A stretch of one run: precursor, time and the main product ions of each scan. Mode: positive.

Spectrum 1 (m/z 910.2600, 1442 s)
**minor, below 10%** 283.0342, 281.0036, 505.1555, 506.1782
**moderate, 10-30%** 355.0392, 893.1259, 358.0276, 342.9501, 341.9941, 359.0370, 340.9681
**major, above 30% of base peak** 431.0484, 430.0601, 357.0322, 432.0601, 429.0609, 433.0482, 356.0447

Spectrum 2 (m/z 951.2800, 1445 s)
**moderate, 10-30%** 508.3801, 623.4398, 912.0623, 935.1313, 531.2965, 788.9159, 554.1995, 862.9965
**major, above 30% of base peak** 910.8426, 933.1498, 891.8417, 934.0555, 589.5303, 888.7166, 839.5498, 682.7145, 903.8184, 355.1972

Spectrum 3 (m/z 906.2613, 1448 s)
**minor, below 10%** 326.9658, 418.9970
**moderate, 10-30%** 299.0621, 285.0098, 239.0957, 400.9857, 415.0372, 266.9993, 147.0659, 207.0330
**major, above 30% of base peak** 355.0704, 341.0186, 221.0848, 281.0519, 359.0294, 149.0451, 225.0431, 429.0896

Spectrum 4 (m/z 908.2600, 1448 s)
**moderate, 10-30%** 282.0513, 239.0949, 431.0865, 147.0656
**major, above 30% of base peak** 221.0848, 355.0705, 341.0187, 149.0451, 281.0517, 357.0688, 359.0294, 225.0433, 343.0164, 342.0183, 356.0717, 299.0623, 285.0103, 361.0273

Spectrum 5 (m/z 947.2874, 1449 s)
**moderate, 10-30%** 861.8599, 872.5324, 313.3411, 839.5136, 347.2324, 873.1768, 909.1398, 915.0515, 559.4911, 501.0999, 850.8639, 890.1720
**major, above 30% of base peak** 929.9983, 911.8083, 928.9799, 930.8154, 887.9099, 864.7236

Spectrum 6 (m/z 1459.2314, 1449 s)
**minor, below 10%** 1442.6171, 1263.2063, 1426.3571, 1248.2905, 1352.0182, 1234.4196, 1335.2466
**moderate, 10-30%** 1249.1454, 1427.2385, 1425.0813, 1235.0776, 1443.2659, 1322.2695
**major, above 30% of base peak** 1337.1918, 1410.9988, 1323.1078, 1353.0891, 1336.5282

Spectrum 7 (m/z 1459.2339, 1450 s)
**minor, below 10%** 1262.2843, 1351.1880, 1160.1510, 1247.0973, 1425.5206, 1261.2567
**moderate, 10-30%** 1335.2408, 1248.0924, 1426.2776, 1442.2513, 1234.0585, 1321.1661, 1409.2595, 1424.2991
**major, above 30% of base peak** 1336.1442, 1410.1459, 1322.1234, 1352.1000

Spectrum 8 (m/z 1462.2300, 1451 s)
**minor, below 10%** 1444.4656, 1353.2222
**moderate, 10-30%** 1428.8569, 1251.0208, 1265.0234, 1427.1840, 1236.9282, 1412.2623, 1250.3513, 1337.1731, 1354.2932, 1323.9169, 1445.2147
**major, above 30% of base peak** 1339.0674, 1413.0458, 1324.9744, 1338.3212, 1355.0098

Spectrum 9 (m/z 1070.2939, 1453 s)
**minor, below 10%** 459.1663, 281.0640, 445.1144, 385.0815, 1037.1440, 681.1849, 340.9961, 533.0711, 266.8892
**moderate, 10-30%** 354.9688, 311.1244, 503.0859, 429.1146, 371.1509, 607.1199
**major, above 30% of base peak** 237.0256

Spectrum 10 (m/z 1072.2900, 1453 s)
**minor, below 10%** 281.1233, 385.0511, 984.0008, 431.1292, 430.1003, 447.1561, 429.1069, 445.1345, 533.2565
**moderate, 10-30%** 239.0496, 311.0489, 1039.3151, 355.1023, 505.1525, 371.1428, 313.1346
**major, above 30% of base peak** 237.0584, 238.0345

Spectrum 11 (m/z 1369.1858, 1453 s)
**minor, below 10%** 1335.8595, 1337.7144
**moderate, 10-30%** 1249.0278, 1353.1464
**major, above 30% of base peak** 1337.0071

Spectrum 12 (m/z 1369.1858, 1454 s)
**moderate, 10-30%** 1247.9797, 1352.2078
**major, above 30% of base peak** 1336.1130

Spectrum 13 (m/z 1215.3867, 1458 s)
**moderate, 10-30%** 1199.1803, 906.9397, 882.6131, 1046.2704, 281.0445
**major, above 30% of base peak** 1196.9441, 1088.8783, 798.6858, 931.7725, 1128.1235, 1180.1176, 1156.8385, 777.8581, 1156.0985

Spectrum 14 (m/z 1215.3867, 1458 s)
**moderate, 10-30%** 786.2280, 1203.1971, 933.6877, 579.4274, 1198.1072, 838.8822, 1107.2738, 1140.9912, 1176.8280, 1184.2803, 1157.0944, 1179.4365, 1115.0304, 1155.5588, 1156.1838
**major, above 30% of base peak** 1130.0793, 1099.0909, 1126.7030

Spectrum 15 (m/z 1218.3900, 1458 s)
**moderate, 10-30%** 1068.2657, 540.4255, 1209.0251, 497.4016, 1182.6868, 1102.7499, 1120.8455
**major, above 30% of base peak** 1133.3550, 1158.8815, 1192.0414, 1157.9359, 1160.9260, 1114.2661, 1004.9656, 1130.1835, 1131.0562, 1160.3168, 1201.1130

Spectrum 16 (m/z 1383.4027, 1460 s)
**minor, below 10%** 505.0804, 342.0169
**moderate, 10-30%** 1334.7319, 1349.5316, 503.1089, 430.1089, 504.1362, 356.1120, 431.1783, 1348.7845, 341.0826, 1319.1830, 445.1508, 357.2194
**major, above 30% of base peak** 1335.3439, 355.0576, 1333.9924, 429.1176

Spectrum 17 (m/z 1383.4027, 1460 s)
**minor, below 10%** 444.9844, 577.0394, 1318.1836, 341.9277, 1096.2219, 446.1436, 325.0408
**moderate, 10-30%** 504.1232, 430.1146, 503.1235, 356.0200, 1332.6797, 341.0915
**major, above 30% of base peak** 1334.2987, 1333.6622, 429.0861, 355.0212, 1348.2651

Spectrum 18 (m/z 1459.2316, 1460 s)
**minor, below 10%** 1352.5145, 1248.2435, 1161.1903, 1335.4897, 1234.1837
**moderate, 10-30%** 1249.1095, 1410.6794, 1353.1984, 1235.1492, 1427.1334, 1424.4734, 1322.1696, 1443.2581
**major, above 30% of base peak** 1337.1639, 1323.1138, 1425.1870, 1411.3339, 1336.4401

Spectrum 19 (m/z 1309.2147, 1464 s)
**minor, below 10%** 1188.3722, 1115.1119
**moderate, 10-30%** 1292.9492, 1189.0591
**major, above 30% of base peak** 1276.9764

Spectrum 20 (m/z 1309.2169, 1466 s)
**minor, below 10%** 1187.1320, 1291.4143, 1099.9631
**moderate, 10-30%** 1188.0067, 1275.1027
**major, above 30% of base peak** 1276.0194, 1292.0496

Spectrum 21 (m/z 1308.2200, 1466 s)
**minor, below 10%** 1099.0724, 1186.4695, 1113.0728
**major, above 30% of base peak** 1275.0400, 1291.0453, 1187.0800

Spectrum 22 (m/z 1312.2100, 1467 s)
**minor, below 10%** 1190.1074, 1103.1921
**major, above 30% of base peak** 1279.0640, 1191.1218, 1295.1271

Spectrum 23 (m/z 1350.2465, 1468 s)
**moderate, 10-30%** 1290.3229, 851.8906, 1135.0325, 1318.2122
**major, above 30% of base peak** 1293.9448, 1184.1222, 1321.4102, 1332.9937, 1303.9287, 1334.0898, 1302.9749, 1315.0554, 1071.6577, 1165.9843, 1069.8616, 1121.6497, 1066.8452, 1175.0034

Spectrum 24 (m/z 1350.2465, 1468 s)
**major, above 30% of base peak** 1020.1912, 699.4738, 1262.1472, 1069.3556, 1128.2710, 1207.9203, 1291.7911, 958.4110, 1022.9435, 906.2088, 1306.8119, 946.3737, 1188.0989, 1026.0634, 1014.8953, 611.3411, 1332.7437, 1261.0742

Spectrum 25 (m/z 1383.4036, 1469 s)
**moderate, 10-30%** 579.1281, 356.1001, 430.0827, 1021.9718, 1207.7894, 326.8982, 1339.5717, 325.0559
**major, above 30% of base peak** 1335.3724, 355.1584, 429.2153, 1334.6031, 505.2336, 503.1179, 1296.1456, 431.2968, 341.0310, 1349.4700

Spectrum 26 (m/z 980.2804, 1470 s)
**moderate, 10-30%** 147.0657, 239.0952, 207.0321, 400.9870, 326.9665, 267.0000, 429.0901, 344.9759
**major, above 30% of base peak** 281.0521, 341.0189, 221.0850, 355.0710, 149.0452, 299.0623, 359.0294, 225.0436, 415.0374, 285.0102

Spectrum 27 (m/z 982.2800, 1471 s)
**moderate, 10-30%** 283.0494, 147.0661, 285.0106, 239.0957
**major, above 30% of base peak** 281.0521, 221.0851, 149.0453, 341.0188, 355.0709, 299.0626, 225.0436, 359.0297, 343.0170, 342.0194, 357.0687, 282.0525, 415.0380, 356.0716

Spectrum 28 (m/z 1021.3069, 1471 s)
**major, above 30% of base peak** 985.6563, 961.7604, 963.6160, 1003.6251, 310.1572, 663.8100, 974.5620, 1002.7610, 978.6178, 937.1124, 1001.3723, 764.3688, 1007.0490, 960.7888, 905.4514, 411.1917, 975.5596, 935.9280

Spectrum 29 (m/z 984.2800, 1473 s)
**major, above 30% of base peak** 221.0850, 149.0453, 281.0520, 343.0163, 357.0688, 283.0497, 225.0437, 355.0708, 341.0186, 282.0527, 299.0623, 361.0270, 342.0198, 223.0814, 301.0595, 222.0854, 359.0309, 356.0719

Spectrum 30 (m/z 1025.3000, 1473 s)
**moderate, 10-30%** 698.5788, 909.0258
**major, above 30% of base peak** 935.0762, 964.4300, 938.0027, 977.7776, 505.0891, 965.5994, 1008.6901, 836.7051, 677.5198, 940.7084, 766.3489, 541.3611, 358.9760, 972.5658, 937.1353, 997.5230

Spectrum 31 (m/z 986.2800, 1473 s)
**moderate, 10-30%** 343.0244, 284.0853
**major, above 30% of base peak** 431.1027, 432.0958, 506.1221, 505.1422, 507.1348, 283.0603, 433.0878, 430.1323, 281.0807, 357.0651, 282.0618, 504.1636, 968.2828, 429.1093, 358.0865, 508.1264

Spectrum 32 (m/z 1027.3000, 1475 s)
**moderate, 10-30%** 991.7252, 994.1658, 1010.7087, 967.8559, 842.4939, 507.1738, 419.3193, 841.6733, 944.6846, 717.7986, 933.5568
**major, above 30% of base peak** 997.7963, 978.2225, 683.4833, 966.8346, 971.6029, 938.9690, 1008.8121

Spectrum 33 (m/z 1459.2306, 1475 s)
**minor, below 10%** 1235.1439, 1410.3586, 1402.5360, 1322.3759, 1248.2179, 1423.9194
**moderate, 10-30%** 1411.1503, 1352.9290, 1263.2410, 1323.2190, 1249.1222, 1443.1458, 1427.1771
**major, above 30% of base peak** 1336.9829, 1425.1018

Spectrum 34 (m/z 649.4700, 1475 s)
**minor, below 10%** 592.4020, 347.1785, 443.2999, 593.4056, 386.2343, 147.1175, 404.2448, 291.1158, 189.1647, 385.2314, 292.1194, 349.1847, 403.2415, 190.1676
**moderate, 10-30%** 442.2970, 441.2934, 348.1819
**major, above 30% of base peak** 649.4677

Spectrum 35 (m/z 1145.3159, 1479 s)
**minor, below 10%** 223.0637
**moderate, 10-30%** 238.0806, 239.0766
**major, above 30% of base peak** 237.0801

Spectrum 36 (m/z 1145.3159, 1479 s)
**moderate, 10-30%** 311.1532, 429.0628, 238.1023, 371.1456, 239.0341, 385.1424, 356.1368, 372.2066, 1113.4153, 607.1006, 430.0367, 431.1325, 831.2277, 445.1525, 757.1902, 505.1094
**major, above 30% of base peak** 237.0624, 355.0156

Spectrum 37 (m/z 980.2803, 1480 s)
**moderate, 10-30%** 285.0108, 239.0958, 147.0662, 429.0899, 207.0332, 266.9999, 400.9858, 344.9772, 326.9670
**major, above 30% of base peak** 281.0521, 341.0188, 221.0851, 355.0710, 149.0454, 299.0626, 359.0298, 225.0436, 415.0383

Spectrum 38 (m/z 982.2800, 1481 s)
**moderate, 10-30%** 282.0521, 283.0488, 207.0335, 147.0659, 356.0713, 222.0844, 357.0682, 285.0101
**major, above 30% of base peak** 281.0521, 221.0849, 149.0452, 341.0187, 355.0705, 299.0626, 359.0292, 225.0436, 343.0168, 342.0187

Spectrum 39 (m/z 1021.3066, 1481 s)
**moderate, 10-30%** 989.6226, 439.6953, 283.2789
**major, above 30% of base peak** 890.7061, 451.7726, 982.9383, 661.5390, 963.8947, 672.1329, 1005.6731, 389.4706, 984.4314, 1004.2838, 962.5833, 1004.9268, 1006.3506, 986.2846, 1013.6880

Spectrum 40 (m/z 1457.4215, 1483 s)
**minor, below 10%** 356.1175, 577.1941, 1334.3718, 1421.7633, 1170.2756, 1392.3634
**moderate, 10-30%** 503.1878, 430.1317, 1407.8884, 431.0854, 1335.1525, 504.1050, 445.2804
**major, above 30% of base peak** 1409.3929, 429.0835, 1408.7281, 1423.2444, 355.0245

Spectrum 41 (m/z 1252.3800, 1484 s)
**minor, below 10%** 163.0630, 223.0636, 1145.6971, 1225.1298, 207.0658, 991.4872, 118.0017, 655.2453, 207.1418, 225.7389, 148.9615, 175.8877, 176.9980, 99.0752, 149.0488
**moderate, 10-30%** 239.0761
**major, above 30% of base peak** 237.0800, 238.0798

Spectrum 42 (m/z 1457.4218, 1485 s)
**minor, below 10%** 1381.7886, 1405.3422, 1145.1835, 341.0981
**moderate, 10-30%** 430.0600, 502.9668, 1422.3228, 1406.4799, 356.0956, 504.0803, 1390.1664, 342.0478, 446.0875, 409.2758
**major, above 30% of base peak** 1408.2782, 1407.6438, 429.1693, 355.1000

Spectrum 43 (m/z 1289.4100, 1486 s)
**major, above 30% of base peak** 1201.1296, 1205.1183, 642.1349, 1271.1808, 1240.0507, 663.6931, 1272.9910, 1059.8716, 1226.9344, 1232.7614, 1089.9634, 1253.8566, 1119.3536, 982.9673, 1259.4749, 1248.8202, 1183.1565, 1092.8721

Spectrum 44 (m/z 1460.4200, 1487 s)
**moderate, 10-30%** 430.1313, 1322.7971, 357.1430, 1248.6271, 343.1244, 431.1724, 1352.1212, 355.2289, 504.2738, 429.2580, 1427.8201, 1161.1421
**major, above 30% of base peak** 1411.1964, 1410.3049, 1337.1740, 1353.2112, 1425.1484, 1336.3654

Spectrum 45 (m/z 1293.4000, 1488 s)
**moderate, 10-30%** 504.1348, 519.0867, 503.0458, 281.0149, 342.0150, 1275.4243, 520.1936, 430.0412, 325.0759, 1189.0992
**major, above 30% of base peak** 445.1083, 371.0608, 355.0509, 429.1163, 446.1772, 372.0699, 341.0040, 356.1414

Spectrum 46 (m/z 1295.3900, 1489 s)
**moderate, 10-30%** 325.0396, 342.1096, 522.2484
**major, above 30% of base peak** 445.1478, 371.1812, 446.2143, 372.2061, 281.1259, 431.0840, 355.0958, 429.2301, 357.1594, 430.0410, 503.1774, 341.0445, 447.2299, 356.2262, 505.1225

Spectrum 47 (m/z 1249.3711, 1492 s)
**minor, below 10%** 1143.2435, 979.2305
**moderate, 10-30%** 1233.1281, 1129.0350, 1216.4377
**major, above 30% of base peak** 1201.3481, 1217.1110, 1200.6611

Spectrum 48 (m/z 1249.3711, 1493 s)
**minor, below 10%** 1127.4178, 1142.2858, 978.3344, 1054.1030
**moderate, 10-30%** 1232.0732, 1128.1691, 1199.1716
**major, above 30% of base peak** 1200.2401, 1216.0129

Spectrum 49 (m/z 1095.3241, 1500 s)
**moderate, 10-30%** 1074.6343, 488.2955, 817.5058, 963.6804
**major, above 30% of base peak** 1075.9152, 967.5485, 1077.3729, 1067.5182, 829.8280

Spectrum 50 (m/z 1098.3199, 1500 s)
**minor, below 10%** 307.9645
**moderate, 10-30%** 1061.7126, 1008.6783, 1076.1064, 1085.4347, 1076.9478, 1050.6775, 1075.0426
**major, above 30% of base peak** 1039.8578, 1038.8822, 915.9180, 767.2521

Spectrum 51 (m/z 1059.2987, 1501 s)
**minor, below 10%** 431.0747, 1042.3480, 432.0934, 281.0252, 505.1047, 506.0983, 430.0858, 359.0528, 283.0783, 428.9758, 507.0434, 504.1150, 282.0082
**moderate, 10-30%** 357.0575, 355.0268, 356.0664, 358.0596
**major, above 30% of base peak** 1059.3015

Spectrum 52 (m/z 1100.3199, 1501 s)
**minor, below 10%** 532.6666
**moderate, 10-30%** 1042.0020, 766.8091, 917.8164, 913.7950, 916.7246
**major, above 30% of base peak** 1075.2527, 731.6666, 1072.6189, 1040.8621, 1012.3349, 561.6278, 939.2195

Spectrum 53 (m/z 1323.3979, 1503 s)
**minor, below 10%** 207.0693, 225.0432, 311.0985, 163.0608
**moderate, 10-30%** 238.0804, 223.0641
**major, above 30% of base peak** 237.0800

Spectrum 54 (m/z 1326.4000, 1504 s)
**minor, below 10%** 207.0694, 311.1003, 163.0602
**moderate, 10-30%** 239.0773, 223.0644
**major, above 30% of base peak** 237.0800, 238.0805

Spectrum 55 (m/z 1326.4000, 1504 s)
**minor, below 10%** 1055.3202
**moderate, 10-30%** 1276.4900
**major, above 30% of base peak** 1277.3562

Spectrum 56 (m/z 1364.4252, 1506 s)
**moderate, 10-30%** 1346.4143, 1114.0958, 1312.8245, 1246.8571, 585.4973
**major, above 30% of base peak** 1272.1412, 1288.3024, 1300.3851, 1305.9814, 1307.8912

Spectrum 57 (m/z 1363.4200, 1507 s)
**moderate, 10-30%** 1304.2145, 1176.8846, 1308.8119, 1187.2876
**major, above 30% of base peak** 1346.1631, 1315.0187, 1345.0444, 1238.1414, 1310.0406, 1298.4181, 1128.3894, 1099.2786, 1303.2007, 1275.3745, 1307.6494, 1328.1118, 1034.0428, 1213.7047

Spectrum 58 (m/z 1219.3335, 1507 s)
**minor, below 10%** 223.0638, 163.0635, 281.0558, 1157.2458, 740.2342, 1181.6968, 679.0999, 306.7008, 653.4200, 424.9679, 1206.4347, 689.2872, 333.3159, 828.2184, 280.8330
**moderate, 10-30%** 238.0814, 239.0770
**major, above 30% of base peak** 237.0800

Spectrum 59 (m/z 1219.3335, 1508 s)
**moderate, 10-30%** 281.0865, 340.9641, 505.2396, 683.3109, 431.1211, 503.0502, 430.0393, 371.2541, 357.1587, 829.4114, 681.2615, 504.1417, 831.2534
**major, above 30% of base peak** 1187.2064, 355.0985, 311.1099, 429.0560, 356.1985

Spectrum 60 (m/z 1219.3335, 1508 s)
**minor, below 10%** 299.0608, 281.0515, 207.0719, 899.0623, 221.0866
**moderate, 10-30%** 238.0810, 223.0644
**major, above 30% of base peak** 237.0799

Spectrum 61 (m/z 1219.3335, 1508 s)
**moderate, 10-30%** 312.2444, 682.3038
**major, above 30% of base peak** 503.1264, 311.2267, 355.1747, 429.0403, 1186.3809, 430.1856, 371.1516, 356.2050, 445.1506, 830.4017, 281.0937, 504.2183, 282.0935, 1185.5627, 340.9822, 1202.2487

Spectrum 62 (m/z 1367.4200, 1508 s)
**minor, below 10%** 518.8646, 281.0973, 502.4392, 282.1608, 371.9247
**moderate, 10-30%** 1367.4358, 356.1971, 325.1771, 327.0782, 504.1164, 520.2965
**major, above 30% of base peak** 355.0773, 445.2516, 371.2143, 429.0266, 430.0771, 341.1545, 446.0320

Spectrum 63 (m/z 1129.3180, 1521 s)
**moderate, 10-30%** 282.0526, 239.0960, 342.0204, 266.9991, 400.9866, 147.0661, 222.0853, 415.0398
**major, above 30% of base peak** 221.0852, 281.0522, 355.0707, 341.0187, 149.0452, 225.0436, 299.0621, 359.0305, 356.0722, 285.0098

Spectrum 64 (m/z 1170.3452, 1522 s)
**moderate, 10-30%** 425.7309, 1111.5879, 1115.8403, 905.4988
**major, above 30% of base peak** 519.3672, 1153.9364, 1132.8344, 1122.2682

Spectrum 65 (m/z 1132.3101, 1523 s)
**moderate, 10-30%** 432.0702, 358.0652, 341.0119, 505.1125, 343.0016, 280.9975, 283.0667, 282.0513, 341.9993, 1114.5320, 433.1527
**major, above 30% of base peak** 431.0741, 429.0497, 355.0558, 430.0761, 357.0859, 356.0540, 1115.3523

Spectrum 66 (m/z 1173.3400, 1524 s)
**moderate, 10-30%** 624.5286
**major, above 30% of base peak** 1130.5596, 927.7870, 430.3463

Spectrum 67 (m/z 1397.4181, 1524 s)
**minor, below 10%** 239.0759, 207.0702, 207.0298, 163.0608
**moderate, 10-30%** 238.0805, 223.0644
**major, above 30% of base peak** 237.0799

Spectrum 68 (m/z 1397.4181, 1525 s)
**minor, below 10%** 311.0993, 207.0694, 149.0452
**moderate, 10-30%** 223.0642, 238.0805
**major, above 30% of base peak** 237.0800

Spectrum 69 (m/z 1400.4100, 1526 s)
**minor, below 10%** 223.0651, 207.0680, 163.0602, 225.0554, 956.3167, 306.2685, 665.6848, 1310.7444, 1127.2544, 573.8047, 525.2315, 247.8027, 672.2819, 189.0515, 1139.8834
**moderate, 10-30%** 239.0767
**major, above 30% of base peak** 237.0799, 238.0810

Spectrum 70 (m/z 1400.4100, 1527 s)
**minor, below 10%** 1129.2341
**moderate, 10-30%** 1350.2651
**major, above 30% of base peak** 1351.2455

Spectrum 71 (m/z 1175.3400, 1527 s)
**minor, below 10%** 430.1424
**moderate, 10-30%** 1163.0587, 355.2609, 1090.3856, 1133.4780, 1161.6779, 1143.4847, 1012.9052, 1010.9021
**major, above 30% of base peak** 987.9376, 1117.0436, 807.7311, 1146.6863, 1126.2684, 922.4902, 1093.6865

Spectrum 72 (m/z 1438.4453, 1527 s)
**moderate, 10-30%** 1253.0142, 721.5592, 1351.3317
**major, above 30% of base peak** 1189.3431, 1164.3201, 1422.1437, 1387.8661, 1277.5538, 1041.3679, 1257.8649, 1433.4032, 1368.1393, 1352.0980, 1395.1483, 1369.6699, 1246.0939, 1394.0216, 1133.4586

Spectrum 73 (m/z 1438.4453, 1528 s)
**moderate, 10-30%** 1364.2134, 1087.4884, 403.3959, 1425.4526, 974.7648, 1302.4073, 1262.0295, 963.2633, 1350.8663, 1380.9789
**major, above 30% of base peak** 1421.0151, 1403.9684, 1185.8600, 1423.1390, 1358.1323, 1320.0443, 1420.1573, 1282.1996

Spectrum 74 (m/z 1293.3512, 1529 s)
**moderate, 10-30%** 356.0956, 357.1863, 371.1502, 683.3618, 431.0453, 459.1873, 1260.7095, 327.0982, 1245.3688, 504.0760
**major, above 30% of base peak** 1261.4097, 355.1067, 429.1633, 503.0964, 311.2080, 430.1249, 341.1030, 904.2522

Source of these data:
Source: Homo sapiens
Acquired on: LTQ Velos ETD
Study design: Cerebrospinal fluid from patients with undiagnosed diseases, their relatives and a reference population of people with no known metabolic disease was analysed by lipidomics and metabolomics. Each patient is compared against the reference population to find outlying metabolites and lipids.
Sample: method: LC-MS/MS lipidomics, positive mode; material: cerebrospinal fluid; clinical group: reference population, no known metabolic disease
Dataset: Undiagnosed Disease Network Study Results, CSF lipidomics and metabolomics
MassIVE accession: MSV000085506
